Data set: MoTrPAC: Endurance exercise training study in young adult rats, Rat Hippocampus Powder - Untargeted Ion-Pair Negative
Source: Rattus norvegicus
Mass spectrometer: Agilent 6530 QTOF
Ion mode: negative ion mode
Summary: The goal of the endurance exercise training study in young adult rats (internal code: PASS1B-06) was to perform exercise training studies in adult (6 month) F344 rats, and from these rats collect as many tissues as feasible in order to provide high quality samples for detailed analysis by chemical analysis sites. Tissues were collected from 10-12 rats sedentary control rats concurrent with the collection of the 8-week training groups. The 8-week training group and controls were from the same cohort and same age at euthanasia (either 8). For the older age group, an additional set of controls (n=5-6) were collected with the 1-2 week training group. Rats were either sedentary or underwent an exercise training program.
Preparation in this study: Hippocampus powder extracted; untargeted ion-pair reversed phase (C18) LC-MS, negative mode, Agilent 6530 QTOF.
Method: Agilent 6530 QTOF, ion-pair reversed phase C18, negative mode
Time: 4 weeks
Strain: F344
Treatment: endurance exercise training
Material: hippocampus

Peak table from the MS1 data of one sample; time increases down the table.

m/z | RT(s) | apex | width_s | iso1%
982.092 | 563 | 1.3e3 | 11 | -
800.028 | 563 | 9.8e2 | 7 | -
1191.037 | 563 | 9.4e2 | 5 | -
819.072 | 565 | 3.6e3 | 7 | 26
643.118 | 565 | 3.3e3 | 8 | 27
1096.047 | 565 | 1.3e3 | 13 | -
535.037 | 566 | 4.0e3 | 7 | 15
994.115 | 566 | 2.1e3 | 8 | 37
614.134 | 566 | 1.6e3 | 6 | -
1036.316 | 566 | 1.0e3 | 7 | -
346.056 | 567 | 2.1e3 | 26 | 34
975.114 | 567 | 1.5e3 | 9 | 88
732.066 | 567 | 1.3e3 | 9 | -
325.071 | 567 | 1.2e3 | 5 | -
935.095 | 567 | 9.3e2 | 9 | -
302.099 | 568 | 3.4e3 | 7 | -
742.115 | 568 | 2.4e3 | 6 | 26
931.162 | 568 | 2.0e3 | 6 | -
580.056 | 568 | 2.0e3 | 10 | -
1016.094 | 568 | 1.9e3 | 11 | 52
563.088 | 568 | 1.8e3 | 12 | 37
953.136 | 568 | 1.6e3 | 11 | 75
890.135 | 568 | 1.4e3 | 7 | -
1038.079 | 568 | 1.3e3 | 16 | 48
676.090 | 568 | 1.2e3 | 14 | -
284.089 | 568 | 1.1e3 | 6 | -
582.053 | 568 | 1.1e3 | 12 | -
782.139 | 569 | 1.3e3 | 12 | -
477.147 | 569 | 1.2e3 | 7 | -
521.106 | 570 | 2.7e3 | 13 | 28
130.051 | 570 | 1.9e3 | 17 | -
499.129 | 571 | 2.1e3 | 9 | -
543.086 | 571 | 1.6e3 | 11 | -
752.132 | 571 | 1.0e3 | 6 | -
1004.116 | 572 | 3.9e3 | 6 | 36
415.036 | 572 | 2.9e3 | 7 | -
387.043 | 572 | 2.7e3 | 9 | -
759.112 | 572 | 1.9e3 | 6 | -
937.146 | 572 | 1.8e3 | 6 | 29
740.117 | 572 | 1.5e3 | 7 | 52
1044.094 | 572 | 1.4e3 | 8 | -
409.020 | 572 | 1.3e3 | 6 | -
959.125 | 572 | 1.2e3 | 7 | 60
505.062 | 572 | 1.2e3 | 9 | -
718.141 | 572 | 1.1e3 | 6 | -
978.126 | 572 | 1.0e3 | 7 | -
915.169 | 572 | 9.7e2 | 10 | 55
1000.109 | 573 | 2.7e3 | 8 | 54
708.103 | 573 | 1.6e3 | 8 | -
1026.097 | 573 | 1.6e3 | 6 | 62
88.041 | 573 | 1.4e3 | 8 | -
907.072 | 573 | 1.1e3 | 5 | -
688.058 | 573 | 1.1e3 | 7 | -
998.097 | 573 | 9.5e2 | 14 | -
1028.103 | 574 | 2.5e3 | 7 | 59
612.065 | 574 | 2.2e3 | 7 | 29
450.032 | 574 | 1.3e3 | 6 | -
610.064 | 574 | 1.2e3 | 5 | -
1177.153 | 574 | 1.2e3 | 7 | 104
273.966 | 574 | 9.8e2 | 8 | -
456.050 | 575 | 2.7e3 | 6 | -
653.078 | 575 | 2.7e3 | 5 | -
478.030 | 575 | 2.0e3 | 4 | -
675.060 | 575 | 2.0e3 | 5 | -
610.056 | 575 | 1.4e3 | 6 | -
633.126 | 575 | 1.3e3 | 16 | -
629.099 | 575 | 9.5e2 | 7 | -
397.086 | 576 | 1.4e3 | 3 | -
673.052 | 576 | 1.2e3 | 6 | -
697.042 | 576 | 1.0e3 | 4 | -
1171.134 | 576 | 9.8e2 | 5 | -
777.076 | 577 | 3.9e3 | 5 | -
974.106 | 577 | 1.8e3 | 4 | -
862.051 | 577 | 1.6e3 | 5 | -
1191.109 | 577 | 1.6e3 | 4 | -
1169.125 | 577 | 1.5e3 | 8 | -
415.096 | 577 | 1.3e3 | 7 | -
659.114 | 577 | 1.2e3 | 8 | -
613.147 | 577 | 9.9e2 | 10 | -
799.062 | 577 | 9.9e2 | 11 | -
927.108 | 577 | 9.6e2 | 9 | -
1183.076 | 578 | 2.5e3 | 8 | 50
392.113 | 578 | 1.7e3 | 8 | -
884.139 | 578 | 1.1e3 | 6 | -
906.123 | 578 | 1.1e3 | 10 | 48
687.051 | 579 | 4.0e3 | 8 | -
834.089 | 579 | 3.1e3 | 5 | -
856.071 | 579 | 2.7e3 | 5 | -
1084.092 | 579 | 1.7e3 | 6 | -
662.049 | 579 | 1.7e3 | 6 | -
878.051 | 579 | 1.6e3 | 6 | -
832.033 | 579 | 1.4e3 | 6 | -
961.086 | 579 | 1.3e3 | 7 | -
939.106 | 579 | 1.3e3 | 6 | -
1040.039 | 579 | 1.2e3 | 37 | -
963.153 | 579 | 1.1e3 | 5 | -
1170.210 | 579 | 1.0e3 | 5 | 44
1155.086 | 579 | 9.6e2 | 5 | -
905.125 | 579 | 9.5e2 | 8 | -
788.069 | 580 | 3.9e3 | 6 | 44
207.015 | 580 | 3.9e3 | 7 | -
810.051 | 580 | 3.6e3 | 5 | 26
135.030 | 580 | 2.6e3 | 7 | -
709.032 | 580 | 1.4e3 | 6 | -
275.019 | 580 | 1.0e3 | 4 | -
547.002 | 580 | 9.5e2 | 6 | -
1108.094 | 581 | 3.4e3 | 8 | 37
672.020 | 581 | 2.7e3 | 6 | -
718.042 | 581 | 2.4e3 | 6 | 44
968.043 | 581 | 1.8e3 | 5 | 45
740.025 | 581 | 1.6e3 | 6 | -
1152.058 | 581 | 1.5e3 | 6 | -
845.038 | 581 | 1.4e3 | 4 | -
138.971 | 581 | 1.4e3 | 5 | -
917.124 | 581 | 1.3e3 | 6 | -
1067.035 | 581 | 1.2e3 | 7 | 64
694.002 | 581 | 1.2e3 | 6 | -
639.047 | 581 | 1.2e3 | 6 | -
661.028 | 581 | 1.1e3 | 6 | -
358.055 | 581 | 1.1e3 | 6 | -
762.004 | 581 | 1.1e3 | 4 | -
929.007 | 582 | 3.8e3 | 6 | 27
1130.074 | 582 | 2.6e3 | 7 | 36
801.080 | 582 | 1.9e3 | 7 | -
823.061 | 582 | 1.4e3 | 6 | -
504.077 | 583 | 3.3e3 | 7 | 31
464.000 | 583 | 2.7e3 | 8 | -
678.096 | 583 | 2.5e3 | 6 | -
526.998 | 583 | 2.3e3 | 9 | -
962.065 | 583 | 2.3e3 | 6 | 42
548.976 | 583 | 2.0e3 | 5 | -
889.983 | 583 | 1.7e3 | 7 | -
604.106 | 583 | 1.1e3 | 7 | -
1054.166 | 583 | 1.0e3 | 8 | -
402.996 | 584 | 4.2e3 | 7 | -
868.002 | 584 | 3.4e3 | 5 | -
526.993 | 584 | 2.1e3 | 9 | -
146.966 | 584 | 1.9e3 | 5 | -
160.044 | 584 | 1.2e3 | 4 | -
984.382 | 584 | 1.0e3 | 5 | -
184.986 | 584 | 9.5e2 | 5 | -
628.011 | 585 | 1.4e3 | 4 | -
649.990 | 585 | 9.3e2 | 4 | -
61.989 | 586 | 3.4e3 | 10 | -
682.128 | 586 | 1.9e3 | 15 | -
137.037 | 586 | 1.2e3 | 5 | -
1004.989 | 586 | 9.9e2 | 5 | -
1185.092 | 587 | 3.4e3 | 6 | 55
539.984 | 587 | 1.6e3 | 7 | -
561.968 | 587 | 1.5e3 | 5 | -
659.935 | 587 | 1.1e3 | 5 | -
282.953 | 587 | 1.0e3 | 6 | -
195.992 | 587 | 9.5e2 | 6 | -
959.987 | 588 | 3.1e3 | 4 | -
827.045 | 588 | 1.9e3 | 6 | 51
938.003 | 588 | 1.8e3 | 4 | -
1146.068 | 588 | 1.4e3 | 4 | -
369.277 | 588 | 1.2e3 | 7 | -
627.089 | 588 | 9.5e2 | 4 | -
306.077 | 589 | 2.8e3 | 6 | -
191.021 | 589 | 1.1e3 | 9 | -
529.123 | 589 | 1.1e3 | 5 | -
1107.141 | 590 | 3.5e3 | 4 | 46
806.049 | 590 | 3.4e3 | 4 | -
882.035 | 590 | 3.1e3 | 3 | -
696.144 | 590 | 3.0e3 | 8 | -
59.015 | 590 | 2.0e3 | 11 | -
1129.121 | 590 | 1.6e3 | 3 | -
1068.118 | 590 | 1.2e3 | 6 | -
800.035 | 590 | 1.1e3 | 4 | -
119.036 | 590 | 9.5e2 | 13 | -
1146.046 | 591 | 3.0e3 | 3 | 47
1104.047 | 591 | 2.6e3 | 6 | 35
847.137 | 591 | 1.5e3 | 6 | -
1102.079 | 591 | 1.4e3 | 5 | 42
1180.030 | 591 | 1.4e3 | 7 | -
458.940 | 591 | 1.0e3 | 6 | -
798.934 | 592 | 3.6e3 | 5 | -
782.014 | 592 | 3.0e3 | 9 | 32
436.957 | 592 | 2.4e3 | 8 | -
820.917 | 592 | 1.9e3 | 5 | -
514.039 | 592 | 1.8e3 | 7 | -
1122.010 | 592 | 1.4e3 | 5 | -
1169.092 | 592 | 1.4e3 | 7 | -
662.100 | 592 | 1.1e3 | 5 | -
1045.138 | 592 | 1.0e3 | 6 | -
545.975 | 592 | 9.8e2 | 15 | -
1113.127 | 593 | 3.7e3 | 9 | 45
885.967 | 593 | 3.5e3 | 5 | -
641.203 | 593 | 1.6e3 | 7 | -
907.950 | 593 | 1.6e3 | 7 | -
360.972 | 593 | 1.5e3 | 7 | -
1084.928 | 593 | 1.4e3 | 8 | -
1135.106 | 593 | 1.2e3 | 8 | -
523.991 | 594 | 3.6e3 | 7 | -
720.011 | 594 | 3.4e3 | 7 | 28
685.005 | 594 | 2.5e3 | 6 | -
1056.930 | 594 | 1.6e3 | 8 | -
1108.097 | 594 | 1.2e3 | 6 | -
863.986 | 594 | 1.2e3 | 7 | -
716.938 | 594 | 1.2e3 | 7 | -
1165.957 | 594 | 1.1e3 | 9 | -
1158.922 | 594 | 1.0e3 | 8 | -
772.039 | 595 | 3.0e3 | 7 | -
807.045 | 595 | 2.5e3 | 8 | 24
803.975 | 595 | 2.0e3 | 6 | -
905.963 | 595 | 1.9e3 | 5 | -
781.036 | 596 | 3.4e3 | 7 | -
681.072 | 596 | 2.8e3 | 6 | 22
1136.027 | 596 | 2.3e3 | 6 | 45
868.071 | 596 | 2.1e3 | 7 | -
912.075 | 596 | 2.0e3 | 7 | 45
441.041 | 596 | 1.8e3 | 9 | -
1171.961 | 596 | 1.7e3 | 10 | 38
530.007 | 596 | 1.6e3 | 18 | -
739.009 | 596 | 1.5e3 | 5 | -
686.049 | 596 | 1.4e3 | 11 | -
773.086 | 596 | 1.2e3 | 9 | -
1021.080 | 596 | 1.1e3 | 10 | -
1034.126 | 596 | 1.0e3 | 4 | -
1161.021 | 596 | 9.4e2 | 9 | -
369.000 | 597 | 2.9e3 | 6 | -
999.110 | 597 | 2.9e3 | 7 | 26
1070.973 | 597 | 2.4e3 | 5 | -
730.975 | 597 | 2.3e3 | 6 | -
831.963 | 597 | 1.6e3 | 8 | -
826.039 | 597 | 1.4e3 | 6 | -
612.010 | 597 | 1.0e3 | 22 | -
693.000 | 598 | 3.8e3 | 6 | 23
1158.006 | 598 | 3.4e3 | 5 | 37
1022.953 | 598 | 2.5e3 | 4 | -
818.011 | 598 | 2.2e3 | 7 | 29
1120.027 | 598 | 1.9e3 | 5 | -
1179.990 | 598 | 1.3e3 | 4 | -
697.181 | 598 | 1.2e3 | 7 | -
1175.036 | 599 | 3.9e3 | 6 | -
682.956 | 599 | 2.2e3 | 5 | -
869.049 | 599 | 2.0e3 | 11 | -
1142.013 | 599 | 2.0e3 | 5 | 42
1131.973 | 599 | 1.9e3 | 5 | -
891.896 | 599 | 1.1e3 | 6 | 65
986.104 | 599 | 1.0e3 | 5 | -
978.931 | 599 | 9.7e2 | 4 | -
769.990 | 600 | 3.1e3 | 7 | 47
1197.019 | 600 | 2.7e3 | 6 | 58
802.015 | 600 | 1.7e3 | 7 | 43
670.960 | 600 | 1.6e3 | 5 | -
642.967 | 600 | 1.6e3 | 4 | -
1023.987 | 600 | 1.5e3 | 6 | -
690.984 | 600 | 1.4e3 | 5 | -
918.996 | 600 | 1.3e3 | 9 | -
320.978 | 600 | 1.3e3 | 4 | -
552.998 | 600 | 1.1e3 | 8 | -
1038.177 | 600 | 9.6e2 | 12 | -
405.029 | 601 | 3.0e3 | 6 | -
518.089 | 601 | 1.5e3 | 8 | -
791.973 | 601 | 1.4e3 | 7 | -
674.990 | 601 | 1.3e3 | 6 | -
513.005 | 601 | 1.2e3 | 5 | -
714.982 | 601 | 1.1e3 | 5 | -
980.928 | 601 | 1.0e3 | 10 | -
891.017 | 601 | 9.4e2 | 11 | -
1112.016 | 601 | 9.3e2 | 6 | -
532.982 | 602 | 1.6e3 | 17 | -
683.996 | 602 | 1.3e3 | 9 | -
574.981 | 602 | 1.1e3 | 6 | -
485.102 | 603 | 1.4e3 | 14 | -
673.969 | 603 | 1.3e3 | 8 | -
674.085 | 604 | 1.4e3 | 9 | 48
662.158 | 605 | 3.0e3 | 7 | 33
604.107 | 605 | 2.1e3 | 6 | 37
611.145 | 607 | 3.4e3 | 23 | -
720.143 | 607 | 1.6e3 | 14 | 36
633.126 | 608 | 1.1e3 | 26 | -
493.106 | 608 | 1.0e3 | 5 | -
803.838 | 609 | 1.1e3 | 8 | -
426.113 | 610 | 1.0e3 | 8 | -
404.132 | 612 | 3.0e3 | 6 | -
867.966 | 612 | 1.4e3 | 8 | -
1062.945 | 612 | 1.3e3 | 6 | -
889.944 | 612 | 1.3e3 | 6 | -
1018.979 | 612 | 1.2e3 | 5 | -
766.107 | 612 | 1.1e3 | 7 | -
722.948 | 613 | 2.7e3 | 5 | 22
1040.963 | 613 | 1.9e3 | 5 | 20
744.932 | 613 | 1.8e3 | 7 | -
744.125 | 613 | 1.2e3 | 7 | -
572.201 | 613 | 9.9e2 | 6 | -
845.987 | 613 | 9.6e2 | 8 | -
762.169 | 614 | 1.8e3 | 7 | 38
565.145 | 615 | 9.7e2 | 6 | -
1102.165 | 615 | 9.3e2 | 6 | -
217.065 | 616 | 2.3e3 | 6 | -
726.174 | 616 | 1.8e3 | 8 | 36
435.138 | 617 | 1.2e3 | 6 | -
689.158 | 617 | 9.3e2 | 7 | -
909.378 | 618 | 2.3e3 | 8 | -
302.042 | 618 | 1.6e3 | 4 | -
444.070 | 618 | 1.0e3 | 6 | -
130.945 | 618 | 9.6e2 | 7 | -
527.971 | 620 | 1.4e3 | 15 | -
734.160 | 620 | 1.1e3 | 19 | -
910.382 | 621 | 1.0e3 | 7 | -
683.165 | 622 | 2.4e3 | 8 | 32
705.148 | 622 | 1.1e3 | 8 | -
517.001 | 622 | 1.1e3 | 4 | -
796.056 | 622 | 9.4e2 | 7 | -
410.043 | 623 | 3.6e3 | 6 | -
1043.158 | 623 | 2.6e3 | 5 | 44
637.123 | 623 | 2.2e3 | 6 | -
711.105 | 623 | 2.0e3 | 7 | 71
717.084 | 623 | 1.8e3 | 9 | -
774.076 | 623 | 1.6e3 | 7 | -
1037.155 | 623 | 1.5e3 | 6 | 71
1100.149 | 623 | 1.4e3 | 6 | -
854.043 | 623 | 1.4e3 | 7 | -
802.060 | 623 | 1.3e3 | 13 | -
432.026 | 623 | 1.2e3 | 6 | -
572.214 | 623 | 1.1e3 | 8 | -
748.161 | 623 | 1.1e3 | 9 | -
659.103 | 623 | 1.1e3 | 4 | -
687.044 | 623 | 1.0e3 | 6 | -
593.158 | 624 | 4.1e3 | 5 | 28
289.068 | 624 | 4.0e3 | 5 | -
347.048 | 624 | 3.8e3 | 7 | 19
832.061 | 624 | 3.8e3 | 7 | 29
667.105 | 624 | 3.4e3 | 6 | 26
941.213 | 624 | 3.3e3 | 5 | 46
1015.166 | 624 | 2.7e3 | 7 | 43
991.135 | 624 | 2.7e3 | 6 | 30
1056.184 | 624 | 2.4e3 | 7 | 54
963.194 | 624 | 2.3e3 | 5 | -
1075.185 | 624 | 2.3e3 | 6 | 53
665.064 | 624 | 2.1e3 | 7 | -
643.080 | 624 | 1.8e3 | 7 | -
1180.112 | 624 | 1.5e3 | 6 | 42
976.218 | 624 | 1.4e3 | 5 | -
407.068 | 624 | 1.3e3 | 6 | -
1094.158 | 624 | 1.2e3 | 7 | -
401.058 | 624 | 1.2e3 | 6 | -
984.995 | 624 | 1.1e3 | 11 | -
862.370 | 624 | 9.7e2 | 6 | 49
271.058 | 624 | 9.5e2 | 5 | -
1196.103 | 624 | 9.5e2 | 10 | -
403.009 | 625 | 3.9e3 | 10 | -
1078.167 | 625 | 3.7e3 | 7 | 41
752.095 | 625 | 3.6e3 | 7 | 26
146.046 | 625 | 3.4e3 | 4 | -
68.161 | 625 | 3.3e3 | 7 | -
650.147 | 625 | 3.2e3 | 8 | -
730.113 | 625 | 2.9e3 | 6 | 26
848.056 | 625 | 2.9e3 | 8 | 26
749.115 | 625 | 2.8e3 | 6 | 38
1158.133 | 625 | 2.6e3 | 5 | -
128.035 | 625 | 2.3e3 | 5 | -
949.212 | 625 | 2.3e3 | 5 | 57
1174.128 | 625 | 2.3e3 | 7 | 38
96.010 | 625 | 1.7e3 | 4 | -
1188.445 | 625 | 1.5e3 | 7 | 73
1097.168 | 625 | 1.5e3 | 5 | -
338.990 | 625 | 1.5e3 | 6 | -
798.341 | 625 | 1.2e3 | 5 | -
771.099 | 625 | 1.1e3 | 7 | -
1166.461 | 625 | 1.1e3 | 5 | 73
70.162 | 625 | 1.1e3 | 8 | -
998.202 | 625 | 1.0e3 | 6 | -
1146.392 | 625 | 1.0e3 | 6 | -
1053.196 | 625 | 1.0e3 | 6 | -
870.039 | 625 | 9.8e2 | 8 | -
68.245 | 626 | 3.1e3 | 8 | -
933.246 | 626 | 2.8e3 | 6 | 34
727.130 | 626 | 2.6e3 | 6 | 36
68.079 | 626 | 2.5e3 | 6 | -
68.328 | 626 | 2.5e3 | 7 | -
68.412 | 626 | 1.9e3 | 7 | -
689.092 | 626 | 1.5e3 | 6 | -
812.152 | 626 | 1.4e3 | 8 | -
95.349 | 626 | 1.4e3 | 4 | -
95.254 | 626 | 1.3e3 | 5 | -
95.445 | 626 | 1.1e3 | 7 | -
69.995 | 626 | 1.0e3 | 8 | -
845.138 | 626 | 9.8e2 | 6 | -
790.169 | 627 | 3.3e3 | 5 | 38
823.153 | 627 | 1.9e3 | 7 | 47
70.078 | 627 | 1.3e3 | 8 | -
69.910 | 627 | 9.5e2 | 8 | -
1013.180 | 628 | 3.0e3 | 5 | 36
1035.164 | 628 | 1.3e3 | 7 | -
69.993 | 628 | 1.2e3 | 7 | -
1136.193 | 629 | 3.4e3 | 4 | 47
587.097 | 629 | 2.4e3 | 7 | -
1180.157 | 630 | 1.5e3 | 4 | -
832.101 | 631 | 3.1e3 | 6 | 39
693.191 | 631 | 2.5e3 | 6 | -
671.207 | 631 | 1.4e3 | 6 | -
985.055 | 631 | 9.4e2 | 5 | -
709.089 | 632 | 2.6e3 | 7 | 45
731.069 | 632 | 1.4e3 | 11 | -
1172.158 | 632 | 1.2e3 | 6 | 61
237.009 | 632 | 1.1e3 | 5 | -
